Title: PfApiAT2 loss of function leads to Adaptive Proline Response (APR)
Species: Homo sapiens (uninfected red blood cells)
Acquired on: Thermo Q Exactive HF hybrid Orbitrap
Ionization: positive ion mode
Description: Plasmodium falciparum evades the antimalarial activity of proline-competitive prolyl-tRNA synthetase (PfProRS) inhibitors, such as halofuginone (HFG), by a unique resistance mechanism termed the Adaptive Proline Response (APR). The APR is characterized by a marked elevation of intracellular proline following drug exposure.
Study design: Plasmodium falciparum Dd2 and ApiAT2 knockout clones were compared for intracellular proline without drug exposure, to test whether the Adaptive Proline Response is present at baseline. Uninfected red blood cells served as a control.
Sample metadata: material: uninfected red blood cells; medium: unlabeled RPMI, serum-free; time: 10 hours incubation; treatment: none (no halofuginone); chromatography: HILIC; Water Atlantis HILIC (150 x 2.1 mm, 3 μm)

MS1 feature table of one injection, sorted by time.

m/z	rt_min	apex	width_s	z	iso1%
201.089	7.71	5.5e5	11	-	-
716.618	7.71	3.8e5	4	-	-
794.613	7.71	8.1e5	4	1	15
462.765	7.71	6.3e5	4	-	-
216.848	7.71	2.9e5	8	-	-
610.717	7.72	8.0e5	6	1	10
634.655	7.72	3.7e5	4	-	-
780.638	7.72	2.7e5	5	-	-
798.610	7.72	2.5e5	3	-	-
291.850	7.72	1.8e6	5	-	-
207.889	7.72	1.2e6	4	1	5
210.882	7.72	8.5e5	5	-	-
543.735	7.72	6.0e5	4	-	-
778.640	7.72	5.2e5	5	-	-
630.688	7.72	2.8e5	3	-	-
124.929	7.73	5.6e5	4	-	-
253.049	7.73	3.3e5	6	-	-
122.920	7.73	8.6e5	6	-	-
122.921	7.73	7.1e5	2	-	-
206.878	7.73	4.2e5	4	-	-
647.290	7.73	2.9e5	4	-	-
254.043	7.73	2.7e5	6	-	-
223.972	7.74	9.2e5	3	-	-
261.928	7.74	6.6e5	3	-	-
280.818	7.74	4.0e5	6	-	-
345.889	7.74	4.0e5	3	-	-
148.060	7.75	9.0e5	4	1	10
646.287	7.75	9.1e5	4	-	-
130.050	7.75	3.1e5	4	-	-
546.353	7.76	3.1e5	3	1	35
197.975	7.76	2.5e5	4	-	-
195.977	7.76	1.5e6	4	-	-
75.100	7.77	4.7e5	1	-	-
120.066	7.78	7.2e5	5	-	-
214.085	7.78	3.3e5	4	-	-
180.003	7.78	2.6e5	4	-	-
644.271	7.79	3.3e5	3	1	37
181.961	7.80	1.9e6	4	-	-
112.896	7.80	1.0e6	3	-	-
158.922	7.80	9.0e5	3	-	-
522.355	7.80	2.3e6	4	1	28
258.899	7.80	1.4e6	9	1	4
186.218	7.80	5.3e5	1	-	-
186.213	7.80	3.0e5	4	-	-
348.826	7.80	2.7e5	8	-	-
548.311	7.81	5.5e5	3	1	29
198.876	7.81	5.3e5	9	-	-
510.355	7.81	5.2e5	3	1	22
183.960	7.81	2.8e5	4	-	-
106.050	7.82	9.2e5	2	-	-
102.128	7.82	2.1e6	2	-	-
264.865	7.82	3.6e5	10	-	-
165.987	7.83	5.6e5	4	-	-
301.094	7.83	3.7e5	4	1	17
188.068	7.83	2.6e5	4	-	-
106.050	7.83	8.2e5	2	-	-
150.112	7.84	4.7e5	5	1	9
164.128	7.84	4.4e5	6	-	-
212.843	7.85	4.1e5	4	-	-
214.081	7.85	2.5e5	12	-	-
158.922	7.85	1.2e6	4	-	-
174.886	7.85	2.6e5	3	-	-
618.255	7.86	1.4e6	5	1	28
520.340	7.86	9.6e5	3	1	28
105.110	7.86	7.6e5	5	1	5
558.294	7.86	6.2e5	4	1	34
196.868	7.86	3.7e5	5	-	-
236.071	7.87	2.5e5	33	-	-
602.282	7.87	1.1e6	4	1	31
586.308	7.87	3.6e5	3	1	26
146.980	7.87	3.4e5	8	-	-
180.904	7.87	1.4e6	13	-	-
144.982	7.87	7.1e5	9	-	-
102.128	7.88	2.3e6	2	-	-
242.925	7.88	5.0e5	10	-	-
142.948	7.89	8.7e5	4	-	-
182.985	7.89	1.2e6	2	-	-
159.969	7.89	3.5e5	6	-	-
165.966	7.90	8.4e5	2	-	-
200.085	7.90	7.1e5	4	-	-
222.046	7.91	1.0e6	3	1	10
186.218	7.91	7.7e5	6	-	-
284.125	7.91	6.6e5	5	-	-
86.909	7.91	4.1e5	2	-	-
146.165	7.92	6.4e5	15	-	-
90.977	7.92	4.4e5	15	-	-
186.213	7.92	3.7e5	9	-	-
102.128	7.92	2.6e6	3	-	-
120.102	7.92	3.8e5	10	-	-
214.079	7.92	2.8e5	17	-	-
142.948	7.93	1.0e6	2	-	-
214.085	7.93	4.4e5	1	-	-
165.966	7.93	2.7e6	2	1	4
301.941	7.93	3.1e5	3	-	-
149.993	7.94	1.4e6	3	1	4
134.019	7.94	8.6e5	3	1	5
124.087	7.94	7.2e5	10	-	-
164.930	7.94	4.6e5	18	-	-
348.070	7.94	3.0e5	8	-	-
86.909	7.95	1.5e6	2	-	-
134.117	7.95	3.2e5	4	-	-
116.107	7.96	2.8e5	5	-	-
90.091	7.96	7.7e5	2	-	-
86.909	7.96	1.5e6	2	-	-
102.128	7.97	2.6e6	3	-	-
124.087	7.97	5.9e5	1	-	-
83.060	7.97	4.7e5	17	-	-
132.065	7.98	1.7e6	1	-	-
368.028	7.98	1.4e6	4	1	10
520.316	7.98	1.1e6	3	1	25
352.054	7.98	1.0e6	4	-	-
179.048	7.98	7.5e5	4	1	7
482.360	7.98	6.9e5	3	1	28
124.087	7.98	6.9e5	2	-	-
390.010	7.98	6.5e5	4	1	12
384.002	7.98	5.2e5	4	1	12
244.154	7.98	5.1e5	4	1	15
405.984	7.98	4.5e5	5	1	10
374.036	7.98	3.9e5	4	-	-
100.112	7.98	2.4e5	14	-	-
102.128	8.00	2.6e6	2	-	-
186.213	8.00	3.9e5	7	-	-
90.091	8.01	2.0e6	3	-	-
72.081	8.01	3.1e5	4	-	-
76.039	8.01	5.7e5	1	-	-
75.100	8.02	1.1e6	1	-	-
142.948	8.02	9.5e5	5	-	-
84.911	8.03	1.4e6	3	-	-
75.100	8.03	1.2e6	2	-	-
102.128	8.04	2.7e6	2	-	-
316.072	8.04	1.5e6	4	1	11
278.065	8.05	2.6e5	4	-	-
156.042	8.05	2.5e5	13	-	-
102.128	8.06	2.6e6	1	-	-
261.087	8.06	2.4e6	3	1	9
283.069	8.06	6.5e5	3	1	9
428.005	8.06	4.1e5	3	1	14
279.059	8.06	2.9e5	3	-	-
76.039	8.06	2.7e6	3	1	2
299.043	8.06	2.7e6	3	1	9
208.972	8.06	2.0e6	4	1	6
151.951	8.06	1.7e6	4	1	2
142.948	8.06	1.0e6	2	-	-
120.003	8.06	9.6e5	4	-	-
124.087	8.06	8.0e5	4	-	-
135.977	8.06	7.9e5	4	-	-
200.128	8.06	5.7e5	4	1	11
412.031	8.06	4.7e5	3	1	11
87.055	8.06	4.6e5	5	-	-
192.998	8.08	1.2e6	4	1	5
155.042	8.08	8.0e5	5	-	-
177.024	8.08	5.5e5	5	-	-
186.213	8.08	4.1e5	6	-	-
134.117	8.08	5.8e5	16	-	-
617.178	8.09	2.9e5	21	-	-
214.081	8.09	2.6e5	11	-	-
76.039	8.09	1.8e6	2	-	-
106.086	8.09	8.7e5	4	1	7
118.086	8.09	6.4e5	14	-	-
146.081	8.10	1.1e6	4	-	-
186.213	8.10	4.7e5	7	-	-
90.977	8.10	4.4e5	20	-	-
124.087	8.11	1.1e6	3	-	-
100.112	8.11	2.7e5	7	-	-
102.128	8.11	2.8e6	3	-	-
130.050	8.11	2.5e6	2	-	-
142.948	8.12	9.1e5	18	-	-
130.086	8.12	8.8e5	3	1	6
90.055	8.12	6.6e5	4	-	-
118.086	8.12	7.0e5	2	-	-
214.100	8.13	2.6e5	5	-	-
270.110	8.13	2.1e6	3	1	12
187.218	8.13	2.6e5	2	-	-
75.100	8.14	1.2e6	1	-	-
146.165	8.14	1.0e6	14	-	-
211.037	8.14	3.6e5	3	-	-
254.136	8.15	7.8e5	3	1	15
118.065	8.15	7.5e5	29	-	-
222.988	8.15	2.8e6	6	-	-
316.072	8.15	1.0e6	3	1	10
186.230	8.15	4.4e5	22	-	-
407.012	8.15	2.5e5	5	-	-
84.044	8.16	9.1e5	2	-	-
559.089	8.17	5.8e5	4	-	-
70.065	8.17	4.2e5	2	-	-
148.079	8.18	2.1e6	4	1	3
131.053	8.18	1.9e6	2	1	8
230.113	8.18	1.8e6	3	-	-
151.048	8.18	1.8e6	3	1	6
152.032	8.18	1.7e6	3	1	5
200.128	8.18	1.3e6	3	1	12
375.065	8.18	1.2e6	4	1	11
543.116	8.18	9.7e5	4	1	17
391.039	8.18	8.6e5	5	-	-
616.175	8.18	8.4e5	24	-	-
252.095	8.18	8.2e5	2	-	-
101.071	8.18	8.1e5	5	-	-
359.091	8.18	6.1e5	4	-	-
527.142	8.18	5.9e5	4	-	-
167.022	8.18	5.3e5	3	-	-
123.081	8.18	4.8e5	17	-	-
224.986	8.18	4.1e5	6	-	-
148.073	8.18	3.1e5	3	-	-
84.044	8.18	1.3e6	3	1	6
107.070	8.18	3.1e5	31	-	-
214.099	8.18	2.5e5	2	-	-
186.232	8.19	3.6e5	3	-	-
186.214	8.20	4.4e5	8	-	-
102.128	8.21	2.4e6	1	-	-
70.065	8.21	1.8e6	1	-	-
117.074	8.21	1.6e6	1	-	-
214.079	8.21	2.9e5	17	-	-
116.066	8.22	3.2e5	4	-	-
214.100	8.22	2.5e5	3	-	-
151.144	8.22	1.1e6	2	1	7
83.060	8.22	3.5e5	3	-	-
182.985	8.25	8.8e5	4	-	-
138.052	8.25	6.2e5	3	-	-
191.982	8.25	3.5e5	4	-	-
160.034	8.25	2.8e6	3	1	6
176.008	8.25	1.3e6	3	-	-
123.081	8.25	4.7e5	2	-	-
297.079	8.25	2.8e5	2	-	-
114.092	8.26	3.4e5	31	-	-
225.121	8.26	5.6e5	3	-	-
124.082	8.26	2.8e5	3	-	-
186.213	8.27	4.2e5	6	-	-
214.078	8.27	3.0e5	4	-	-
241.095	8.27	5.3e5	4	-	-
123.081	8.27	4.1e5	2	-	-
186.149	8.27	3.4e5	4	-	-
146.980	8.28	4.8e5	16	-	-
191.102	8.28	3.5e5	3	-	-
124.082	8.28	3.1e5	2	-	-
148.087	8.28	2.5e5	7	-	-
104.107	8.29	2.4e6	2	-	-
124.091	8.29	2.9e5	3	-	-
214.100	8.29	2.7e5	6	-	-
83.060	8.29	4.0e5	1	-	-
102.128	8.29	2.6e6	9	-	-
249.173	8.30	1.6e6	10	1	6
247.179	8.30	1.4e6	10	-	-
278.080	8.30	3.8e5	3	-	-
124.092	8.30	3.5e5	5	-	-
247.145	8.30	3.3e5	4	-	-
269.148	8.31	2.5e5	8	-	-
125.084	8.31	5.5e5	9	-	-
75.100	8.32	1.1e6	2	-	-
206.140	8.33	2.2e6	10	1	10
165.113	8.33	7.5e5	14	-	-
122.097	8.33	6.6e5	5	-	-
276.180	8.33	2.6e5	3	-	-
123.081	8.34	6.1e5	3	-	-
189.113	8.34	3.3e5	10	-	-
187.218	8.35	2.8e5	5	-	-
143.959	8.36	3.8e5	6	-	-
240.101	8.36	3.9e5	4	-	-
247.145	8.36	2.6e5	2	-	-
83.060	8.37	4.2e5	12	-	-
214.079	8.37	2.6e5	2	-	-
230.095	8.38	2.8e6	4	1	9
230.113	8.38	5.3e5	3	-	-
247.183	8.38	4.7e5	4	-	-
249.155	8.38	2.5e5	4	-	-
160.022	8.38	3.9e5	7	-	-
187.218	8.38	2.7e5	10	-	-
228.063	8.38	2.5e5	4	-	-
132.069	8.39	4.8e5	5	-	-
268.051	8.39	2.8e5	3	-	-
252.077	8.39	2.5e5	4	-	-
107.070	8.39	4.2e5	13	-	-
138.074	8.39	3.3e5	4	-	-
293.206	8.40	7.9e5	3	1	19
104.103	8.40	2.2e6	2	-	-
105.104	8.40	1.3e6	5	-	-
104.102	8.40	6.0e5	3	-	-
321.176	8.40	2.5e5	2	-	-
132.071	8.41	1.1e6	1	-	-
104.099	8.41	4.1e5	5	-	-
104.115	8.41	3.9e5	3	-	-
104.119	8.41	3.5e5	3	-	-
243.183	8.42	6.1e5	3	-	-
106.111	8.42	8.7e5	5	-	-
321.238	8.43	4.2e5	3	-	-
616.175	8.43	2.5e5	5	-	-
85.028	8.44	2.5e5	2	-	-
159.065	8.45	4.7e5	4	-	-
219.136	8.45	3.9e5	4	-	-
416.197	8.45	2.2e6	4	1	12
176.040	8.45	1.9e6	4	-	-
152.022	8.45	1.8e6	6	-	-
192.014	8.45	1.2e6	3	-	-
307.109	8.45	9.9e5	3	-	-
155.055	8.45	3.4e5	3	-	-
301.101	8.46	8.2e5	4	-	-
256.094	8.46	5.9e5	3	-	-
547.266	8.46	5.7e5	4	-	-
678.334	8.46	4.7e5	3	-	-
323.083	8.46	3.5e5	4	-	-
240.120	8.46	1.1e6	4	-	-
207.988	8.46	2.7e5	3	-	-
371.189	8.46	2.9e5	4	-	-
438.179	8.47	5.2e5	4	-	-
432.171	8.47	4.4e5	4	-	-
160.125	8.47	5.8e5	3	-	-
115.050	8.47	3.5e5	3	-	-
115.070	8.47	2.8e5	5	-	-
159.076	8.48	2.7e6	2	-	-
145.954	8.49	3.5e5	18	-	-
116.107	8.49	2.8e5	5	-	-
214.059	8.49	2.6e5	4	-	-
198.085	8.49	1.0e6	4	-	-
140.996	8.49	5.1e5	17	-	-
191.125	8.49	3.5e5	2	-	-
220.067	8.49	2.4e5	4	-	-
159.076	8.50	2.5e6	2	1	10
182.115	8.50	3.9e5	4	-	-
164.930	8.50	2.9e5	11	-	-
161.130	8.50	5.9e5	3	-	-
186.212	8.50	4.6e5	4	-	-
336.316	8.50	2.8e5	7	-	-
102.128	8.53	2.7e6	11	-	-
144.982	8.53	1.1e6	5	-	-
161.969	8.53	3.6e5	19	-	-
118.065	8.53	8.1e5	53	-	-
123.081	8.53	6.4e5	7	-	-
186.213	8.53	4.6e5	4	-	-
100.112	8.54	3.2e5	9	-	-
146.165	8.56	9.7e5	5	-	-
118.086	8.56	9.5e5	6	-	-
182.079	8.57	3.8e5	4	-	-
190.143	8.57	3.1e5	5	1	16
187.218	8.57	2.7e5	3	-	-
102.128	8.57	2.8e6	3	-	-
219.145	8.57	1.3e6	4	-	-
216.063	8.57	9.6e5	3	1	9
139.988	8.58	5.0e5	19	-	-
186.213	8.58	4.8e5	5	-	-
126.128	8.58	3.0e5	22	-	-
148.097	8.58	2.8e5	9	-	-
75.100	8.60	1.5e6	15	-	-
118.086	8.60	1.3e6	3	-	-
146.165	8.60	9.6e5	12	-	-
143.154	8.60	4.6e5	107	-	-
330.088	8.60	3.3e5	4	-	-
167.013	8.60	3.2e5	11	-	-
226.012	8.60	2.7e5	11	-	-
163.123	8.61	5.1e5	5	-	-
292.132	8.61	5.7e5	4	-	-
214.081	8.61	2.4e5	6	-	-
186.214	8.62	5.0e5	6	-	-
102.128	8.63	2.6e6	2	-	-
184.985	8.63	1.3e6	20	-	-
123.081	8.63	7.0e5	3	-	-
243.170	8.63	2.9e5	4	1	15
186.981	8.65	5.3e5	17	-	-
182.985	8.66	6.9e5	30	-	-
214.079	8.66	3.2e5	19	-	-
102.128	8.67	2.6e6	3	-	-
440.138	8.67	1.2e6	11	2	47
104.071	8.67	9.8e5	3	1	5
143.959	8.67	7.3e5	21	-	-
162.112	8.67	5.4e5	3	1	9
262.164	8.67	1.4e6	4	-	-
100.112	8.67	3.1e5	6	-	-
187.218	8.70	2.5e5	1	-	-
123.081	8.70	7.6e5	15	-	-
144.982	8.70	1.5e6	26	-	-
112.006	8.70	1.3e6	2	-	-
94.045	8.70	7.5e5	1	-	-
124.087	8.71	2.4e6	4	1	7
129.066	8.71	9.7e5	2	-	-
146.980	8.71	6.3e5	19	-	-
102.128	8.72	2.8e6	11	-	-
202.144	8.72	2.0e6	5	1	13
82.014	8.72	9.6e5	2	-	-
246.133	8.72	4.1e5	4	-	-
112.006	8.73	1.8e6	2	-	-
100.112	8.73	3.5e5	3	-	-
82.537	8.73	1.4e6	6	-	-
291.976	8.73	4.5e5	5	-	-
72.081	8.73	2.6e5	2	-	-
169.046	8.74	2.6e6	7	-	-
223.989	8.74	5.8e5	6	1	25
100.024	8.74	4.6e5	6	-	-
218.983	8.74	3.1e5	4	-	-
83.536	8.74	2.7e5	3	-	-
129.020	8.74	2.4e6	7	1	9
111.010	8.74	1.9e6	6	-	-
146.030	8.74	1.3e6	3	1	5
230.140	8.74	3.2e5	16	-	-
265.015	8.75	2.6e6	5	1	27
123.041	8.75	5.7e5	5	-	-
83.060	8.75	4.8e5	18	-	-
171.043	8.75	4.5e5	6	-	-
94.045	8.75	1.8e6	5	-	-
268.960	8.75	6.5e5	6	-	-
170.046	8.75	3.6e5	5	1	12
186.215	8.75	3.2e5	2	-	-
293.971	8.75	2.7e5	6	-	-
